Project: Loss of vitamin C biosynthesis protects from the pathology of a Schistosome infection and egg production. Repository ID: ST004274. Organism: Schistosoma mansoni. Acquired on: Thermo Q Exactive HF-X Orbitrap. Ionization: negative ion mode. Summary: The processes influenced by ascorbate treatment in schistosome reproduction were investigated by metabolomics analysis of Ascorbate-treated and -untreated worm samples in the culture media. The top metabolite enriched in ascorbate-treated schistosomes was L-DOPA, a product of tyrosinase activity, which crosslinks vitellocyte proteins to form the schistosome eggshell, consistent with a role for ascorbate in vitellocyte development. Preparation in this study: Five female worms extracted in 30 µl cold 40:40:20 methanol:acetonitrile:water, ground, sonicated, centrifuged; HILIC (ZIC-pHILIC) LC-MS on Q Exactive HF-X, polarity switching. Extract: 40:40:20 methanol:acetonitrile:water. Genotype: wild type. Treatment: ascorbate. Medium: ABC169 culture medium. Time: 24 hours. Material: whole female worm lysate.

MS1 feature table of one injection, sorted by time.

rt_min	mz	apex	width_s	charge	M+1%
1.54	87.010	1.2e5	9	-	-
1.54	125.036	1.1e5	27	-	-
1.56	115.040	1.3e6	51	-	-
1.56	255.226	9.2e5	33	-	-
1.56	132.868	5.0e5	26	-	-
1.56	223.798	2.5e5	11	-	-
1.56	105.019	2.2e5	14	-	-
1.56	473.283	1.7e5	17	-	-
1.56	251.148	1.3e5	7	-	-
1.56	156.999	1.1e5	17	-	-
1.56	121.040	1.1e5	8	-	-
1.56	209.082	1.1e5	14	-	-
1.56	217.062	1.1e5	15	-	-
1.56	166.015	9.3e4	23	-	-
1.56	139.051	9.1e4	14	-	-
1.58	160.062	2.0e5	47	-	-
1.58	140.035	1.6e5	30	-	-
1.58	129.029	9.0e4	14	-	-
1.60	113.024	9.0e5	22	-	-
1.60	232.975	2.7e5	9	-	-
1.60	96.970	2.1e5	13	-	-
1.60	124.004	1.4e5	9	-	-
1.60	210.041	9.6e4	19	-	-
1.60	181.051	9.2e4	11	-	-
1.62	134.865	3.2e5	17	-	-
1.62	116.035	3.1e5	38	-	-
1.62	109.041	2.4e5	24	-	-
1.62	134.866	1.7e5	15	-	-
1.62	181.087	1.6e5	7	-	-
1.62	100.012	1.5e5	18	-	-
1.62	126.020	1.5e5	39	-	-
1.62	123.045	1.5e5	15	-	-
1.62	139.004	1.2e5	25	-	-
1.62	184.062	1.1e5	24	-	-
1.62	158.989	1.0e5	30	-	-
1.62	199.174	9.6e4	13	-	-
1.64	179.056	7.8e5	15	-	-
1.64	212.075	2.7e5	38	-	-
1.64	103.040	2.1e5	20	-	-
1.64	385.975	2.0e5	46	-	-
1.64	112.052	1.8e5	25	-	-
1.64	216.830	1.7e5	16	-	-
1.64	131.037	9.9e4	19	-	-
1.66	96.009	3.2e5	19	-	-
1.66	138.020	3.0e5	23	-	-
1.66	114.020	2.7e5	47	-	-
1.66	255.251	1.2e5	15	-	-
1.66	326.315	1.0e5	11	-	-
1.66	312.299	1.0e5	14	-	-
1.66	137.036	8.5e4	11	-	-
1.68	129.019	3.8e5	49	-	-
1.68	196.064	1.5e5	10	-	-
1.68	258.242	1.1e5	13	-	-
1.69	255.227	7.8e5	28	-	-
1.69	283.256	3.3e5	32	-	-
1.69	198.041	1.6e5	20	-	-
1.69	127.051	1.5e5	25	-	-
1.69	147.030	1.2e5	26	-	-
1.69	235.171	1.2e5	8	-	-
1.71	135.003	2.3e5	18	-	-
1.71	112.004	1.3e5	15	-	-
1.73	114.056	1.5e6	42	-	-
1.73	100.004	1.6e5	22	-	-
1.75	212.835	5.4e5	13	-	-
1.75	214.833	4.0e5	17	-	-
1.75	255.212	1.7e5	14	-	-
1.75	225.796	1.4e5	11	-	-
1.75	156.030	1.1e5	19	-	-
1.77	121.040	1.4e5	6	-	-
1.77	158.046	1.0e5	20	-	-
1.77	128.008	8.7e4	10	-	-
1.81	167.837	1.5e6	9	-	-
1.81	169.834	1.1e6	10	-	-
1.81	173.829	2.1e5	11	-	-
1.81	165.067	1.6e5	27	-	-
1.81	154.015	9.7e4	13	-	-
1.81	365.343	9.3e4	9	-	-
1.81	280.237	8.4e4	15	-	-
1.83	255.157	8.9e5	25	-	-
1.85	126.017	7.2e5	48	-	-
1.85	135.042	6.4e5	9	-	-
1.85	171.832	4.6e5	9	-	-
1.85	255.243	3.1e5	18	-	-
1.85	870.586	2.3e5	16	1	56
1.85	176.984	2.2e5	24	-	-
1.85	256.228	1.3e5	9	-	-
1.85	459.327	8.4e4	11	-	-
1.87	116.072	2.7e5	43	-	-
1.87	842.556	2.7e5	15	-	-
1.87	108.998	2.0e5	9	-	-
1.87	299.027	1.7e5	18	-	-
1.87	105.019	1.5e5	28	-	-
1.87	122.022	1.4e5	36	-	-
1.87	136.863	1.3e5	8	-	-
1.87	110.993	1.2e5	10	-	-
1.87	868.570	1.2e5	19	-	-
1.88	298.157	2.8e5	56	-	-
1.88	600.323	2.5e5	16	-	-
1.88	135.049	2.0e5	20	-	-
1.88	196.065	1.9e5	30	-	-
1.88	232.979	1.9e5	6	-	-
1.88	186.974	1.8e5	16	-	-
1.88	164.035	1.5e5	34	-	-
1.88	842.586	1.5e5	10	-	-
1.88	90.986	1.5e5	13	-	-
1.88	293.180	1.4e5	13	-	-
1.88	138.988	1.4e5	30	-	-
1.88	285.207	1.2e5	16	-	-
1.88	167.058	1.1e5	16	-	-
1.88	866.555	1.0e5	7	-	-
1.88	78.959	9.8e4	7	-	-
1.90	255.310	9.1e5	22	-	-
1.90	135.017	7.0e5	14	-	-
1.90	96.970	3.1e5	15	-	-
1.90	283.354	3.1e5	14	-	-
1.90	820.571	2.0e5	9	1	41
1.90	271.105	1.5e5	27	-	-
1.90	744.555	1.3e5	34	-	-
1.90	186.056	1.2e5	22	-	-
1.92	217.119	4.7e5	15	-	-
1.92	95.980	4.0e5	18	-	-
1.92	240.970	3.2e5	31	-	-
1.92	203.104	2.1e5	15	-	-
1.92	187.061	1.6e5	23	-	-
1.92	259.120	1.5e5	17	-	-
1.92	163.062	1.4e5	26	-	-
1.92	168.050	1.3e5	20	-	-
1.92	179.011	1.0e5	8	-	-
1.92	178.072	1.0e5	13	-	-
1.92	295.264	9.0e4	17	-	-
1.92	791.564	8.7e4	18	-	-
1.92	508.341	8.4e4	9	-	-
1.92	277.123	8.3e4	17	-	-
1.94	353.049	1.8e6	20	1	25
1.94	244.029	1.5e6	20	-	-
1.94	351.221	1.2e6	26	-	-
1.94	172.958	1.2e6	14	-	-
1.94	599.320	8.0e5	19	-	-
1.94	149.001	7.6e5	15	-	-
1.94	135.048	6.0e5	19	-	-
1.94	217.048	5.3e5	25	-	-
1.94	149.024	4.6e5	40	-	-
1.94	379.252	4.0e5	41	-	-
1.94	122.025	3.1e5	39	-	-
1.94	283.273	3.0e5	14	-	-
1.94	794.571	2.9e5	23	-	-
1.94	154.947	2.7e5	14	-	-
1.94	248.582	1.9e5	11	-	-
1.94	185.028	1.8e5	25	-	-
1.94	242.967	1.8e5	25	-	-
1.94	170.997	1.8e5	15	-	-
1.94	885.549	1.7e5	16	-	-
1.94	109.996	1.7e5	15	-	-
1.94	346.133	1.6e5	18	-	-
1.94	466.320	1.6e5	11	-	-
1.94	241.073	1.6e5	11	-	-
1.94	916.607	1.5e5	22	-	-
1.94	338.240	1.5e5	26	-	-
1.94	920.639	1.3e5	9	-	-
1.94	244.965	1.3e5	16	-	-
1.94	174.955	1.1e5	10	-	-
1.94	173.957	9.7e4	13	-	-
1.94	154.966	9.2e4	32	-	-
1.96	76.970	1.1e6	18	-	-
1.96	135.048	4.6e5	7	-	-
1.96	819.596	3.5e5	61	1	31
1.96	231.135	2.7e5	15	-	-
1.96	842.588	1.9e5	13	-	-
1.96	413.267	1.9e5	11	-	-
1.96	817.579	1.4e5	44	-	-
1.96	225.088	1.3e5	22	-	-
1.96	131.037	1.3e5	13	-	-
1.96	417.156	1.1e5	24	-	-
1.96	197.118	8.7e4	13	-	-
1.98	135.075	7.5e5	22	-	-
1.98	237.092	3.5e5	23	-	-
1.98	139.938	2.3e5	26	-	-
1.98	372.312	2.2e5	17	-	-
1.98	843.558	1.9e5	18	-	-
1.98	723.517	1.6e5	55	-	-
1.98	435.252	1.6e5	11	-	-
1.98	238.878	1.2e5	17	-	-
1.98	144.067	1.2e5	23	-	-
1.98	255.201	1.1e5	15	-	-
2.00	176.093	8.4e5	50	-	-
2.00	337.236	7.1e5	17	-	-
2.00	156.001	4.1e5	34	-	-
2.00	867.595	3.0e5	31	-	-
2.00	894.623	3.0e5	34	-	-
2.00	365.267	2.8e5	16	-	-
2.00	352.224	2.4e5	22	-	-
2.00	283.275	2.3e5	19	-	-
2.00	255.247	2.0e5	13	-	-
2.00	199.038	1.9e5	15	-	-
2.00	257.212	1.8e5	30	-	-
2.00	313.239	1.5e5	23	-	-
2.00	233.022	1.5e5	30	-	-
2.00	199.073	1.3e5	26	-	-
2.00	217.108	1.1e5	9	-	-
2.02	896.637	2.0e5	44	-	-
2.02	283.257	2.0e5	21	-	-
2.02	94.963	1.8e5	16	-	-
2.02	147.066	1.5e5	33	-	-
2.04	326.188	8.9e5	58	1	8
2.04	317.251	3.9e5	42	-	-
2.04	169.017	3.8e5	28	-	-
2.04	96.977	2.3e5	16	-	-
2.04	192.049	2.2e5	28	-	-
2.04	245.032	1.5e5	25	-	-
2.04	870.617	1.3e5	24	-	-
2.04	112.040	1.3e5	14	-	-
2.04	183.013	1.3e5	15	-	-
2.04	749.532	1.3e5	28	-	-
2.04	298.247	1.3e5	10	-	-
2.04	459.327	1.3e5	27	-	-
2.04	409.405	1.2e5	10	-	-
2.04	167.020	1.2e5	13	-	-
2.04	293.080	1.1e5	28	-	-
2.04	105.936	1.1e5	14	-	-
2.04	792.576	1.0e5	44	-	-
2.04	316.254	9.9e4	46	-	-
2.04	221.093	9.5e4	16	-	-
2.05	353.210	1.9e5	31	-	-
2.05	173.093	1.6e5	48	-	-
2.05	109.942	1.5e5	26	-	-
2.05	345.282	1.4e5	44	-	-
2.05	198.158	1.2e5	17	-	-
2.05	109.041	9.2e4	9	-	-
2.05	96.960	8.6e4	9	-	-
2.07	213.038	1.1e5	17	-	-
2.09	137.940	1.5e6	46	-	-
2.09	158.871	1.3e6	46	-	-
2.09	160.868	5.9e5	46	-	-
2.09	106.041	4.4e5	9	-	-
2.09	162.866	3.5e5	36	-	-
2.09	465.304	2.0e5	46	-	-
2.09	203.002	1.7e5	22	-	-
2.09	272.231	1.4e5	24	-	-
2.09	252.124	1.2e5	8	-	-
2.09	214.988	1.2e5	10	-	-
2.09	762.508	1.1e5	16	-	-
2.11	248.080	4.6e5	27	-	-
2.13	160.869	2.9e5	48	-	-
2.15	255.227	3.9e5	15	-	-
2.15	795.575	2.1e5	11	-	-
2.17	98.949	7.2e5	13	-	-
2.17	100.946	2.4e5	10	-	-
2.17	315.064	1.2e5	28	-	-
2.17	136.948	1.1e5	32	-	-
2.17	98.956	9.5e4	17	-	-
2.19	135.049	2.8e5	8	-	-
2.19	417.211	1.1e5	41	-	-
2.19	243.160	1.0e5	36	-	-
2.21	179.989	2.2e5	34	-	-
2.21	128.038	1.4e5	19	-	-
2.21	93.035	1.2e5	11	-	-
2.21	311.223	8.4e4	9	-	-
2.23	114.913	4.2e5	17	-	-
2.24	294.179	1.3e5	39	-	-
2.26	292.083	2.1e5	38	-	-
2.26	229.181	1.3e5	23	-	-
2.26	119.037	8.3e4	23	-	-
2.28	116.928	7.7e5	27	-	-
2.28	255.159	2.6e5	7	-	-
2.28	94.998	9.2e4	13	-	-
2.28	197.118	8.3e4	14	-	-
2.30	114.960	4.2e5	7	-	-
2.30	236.106	2.0e5	43	-	-
2.32	159.103	8.3e4	9	-	-
2.34	172.991	2.4e5	29	-	-
2.34	283.175	1.4e5	18	-	-
2.34	86.025	9.1e4	8	-	-
2.34	804.613	8.4e4	11	-	-
2.36	117.929	1.3e5	31	-	-
2.36	157.126	1.3e5	7	-	-
2.36	329.249	9.2e4	10	-	-
2.38	83.025	4.5e5	10	-	-
2.38	137.036	1.0e5	13	-	-
2.38	105.936	9.5e4	11	-	-
2.40	114.934	6.0e5	18	-	-
2.40	88.004	4.5e5	96	-	-
2.40	160.911	2.7e5	38	-	-
2.40	115.004	1.3e5	26	-	-
2.42	225.796	2.1e5	8	-	-
2.42	447.134	1.8e5	30	-	-
2.42	220.147	1.2e5	30	-	-
2.42	897.642	8.7e4	15	-	-
2.43	248.973	6.4e5	50	-	-
2.43	127.015	1.2e5	16	-	-
2.45	293.176	4.9e5	51	-	-
2.45	72.993	2.4e5	21	-	-
2.45	252.124	1.2e5	19	-	-
2.45	243.197	1.0e5	15	-	-
2.45	820.598	9.9e4	10	-	-
2.45	283.275	9.5e4	7	-	-
2.47	83.050	1.0e6	26	-	-
2.47	151.903	1.0e6	32	-	-
2.47	136.991	2.2e5	43	-	-
2.47	90.010	1.8e5	24	-	-
2.47	94.963	1.4e5	13	-	-
2.47	310.174	1.3e5	27	-	-
2.47	184.913	1.3e5	18	-	-
2.47	132.923	1.1e5	19	-	-
2.47	180.957	1.0e5	11	-	-
2.47	150.948	8.9e4	8	-	-
2.47	158.989	8.9e4	10	-	-
2.49	112.004	8.8e4	8	-	-
2.51	156.111	2.0e5	24	-	-
2.51	141.924	2.0e5	57	-	-
2.51	764.524	1.9e5	19	1	47
2.51	191.108	1.3e5	10	-	-
2.51	172.016	1.3e5	35	-	-
2.53	143.108	1.5e6	30	1	8
2.53	265.148	4.8e5	42	-	-
2.53	370.169	4.4e5	26	-	-
2.53	153.900	4.4e5	31	-	-
2.53	182.915	4.1e5	26	-	-
2.53	151.902	4.1e5	36	-	-
2.53	128.043	2.9e5	31	-	-
2.53	158.912	2.7e5	46	-	-
2.53	182.905	2.2e5	23	-	-
2.53	400.198	1.6e5	7	-	-
2.53	750.545	1.3e5	55	-	-
2.53	244.986	1.1e5	10	-	-
2.53	109.004	9.5e4	21	-	-
2.53	100.012	8.8e4	17	-	-
2.55	253.145	1.9e6	20	1	15
2.55	297.153	1.3e6	58	-	-
2.55	121.032	1.3e6	6	-	-
2.55	116.929	9.8e5	5	-	-
2.55	172.958	9.1e5	5	-	-
2.55	223.798	4.0e5	28	-	-
2.55	221.801	3.4e5	28	-	-
2.55	333.092	2.3e5	6	-	-
2.55	767.543	2.2e5	22	-	-
2.55	236.096	1.9e5	50	-	-
2.55	227.104	1.9e5	13	-	-
2.55	135.048	1.8e5	13	-	-
2.55	183.013	1.2e5	30	-	-
2.55	372.197	1.0e5	29	-	-
2.55	100.004	9.5e4	9	-	-
2.55	180.989	8.4e4	8	-	-
2.57	114.959	1.9e6	15	-	-
2.57	209.155	1.5e6	21	-	-
2.57	255.237	9.8e5	8	-	-
2.57	309.171	5.3e5	32	-	-
2.57	748.529	2.5e5	51	-	-
2.57	793.558	1.3e5	24	-	-
2.57	473.282	9.0e4	9	-	-
2.57	74.025	8.7e4	16	-	-
2.57	195.066	8.6e4	8	-	-
2.59	114.933	4.8e5	5	-	-
2.59	114.944	3.6e5	8	-	-
2.59	127.042	3.2e5	5	-	-
2.59	114.929	3.1e5	11	-	-
2.59	96.977	2.6e5	11	-	-
2.59	241.145	2.4e5	28	-	-
2.59	239.970	1.3e5	16	-	-
2.59	307.065	1.2e5	13	-	-
2.59	893.610	9.0e4	6	-	-
2.61	106.981	6.2e5	17	-	-
2.61	94.982	2.0e5	11	-	-
2.61	184.914	1.9e5	11	-	-
2.61	128.942	1.8e5	8	-	-
2.61	94.998	1.7e5	8	-	-
2.61	239.140	1.6e5	15	-	-
2.61	120.996	1.5e5	19	-	-
2.61	211.915	1.4e5	23	-	-
2.61	152.002	1.3e5	17	-	-
2.61	94.964	8.5e4	9	-	-
2.62	117.931	4.0e5	11	-	-
2.62	189.945	1.9e5	13	-	-
2.62	120.923	1.2e5	24	-	-
2.64	210.158	2.3e5	18	-	-
2.64	371.172	1.7e5	8	-	-
2.64	103.958	1.1e5	25	-	-
2.66	114.914	2.0e6	5	-	-
2.66	208.958	1.6e6	22	-	-
2.66	114.939	1.5e6	9	-	-
2.66	262.882	5.4e5	10	-	-
2.66	303.766	4.7e5	9	-	-
2.66	209.916	4.3e5	22	-	-
2.66	264.881	4.3e5	11	-	-
2.66	301.767	3.9e5	7	-	-
2.66	305.763	3.2e5	7	-	-
2.66	88.933	3.1e5	10	-	-
2.66	285.207	1.8e5	7	-	-
2.66	310.733	1.8e5	8	-	-
2.66	142.938	1.7e5	14	-	-
2.66	137.036	1.1e5	11	-	-
2.68	127.897	2.0e6	13	-	-
2.68	103.957	1.8e6	18	-	-
2.68	294.800	1.8e6	7	-	-
2.68	132.929	1.7e6	11	-	-
2.68	292.802	1.3e6	6	-	-
2.68	115.933	1.3e6	11	-	-
2.68	236.879	1.2e6	9	-	-
2.68	216.830	1.1e6	13	-	-
2.68	296.798	9.0e5	6	-	-
2.68	273.127	8.6e5	10	2	25
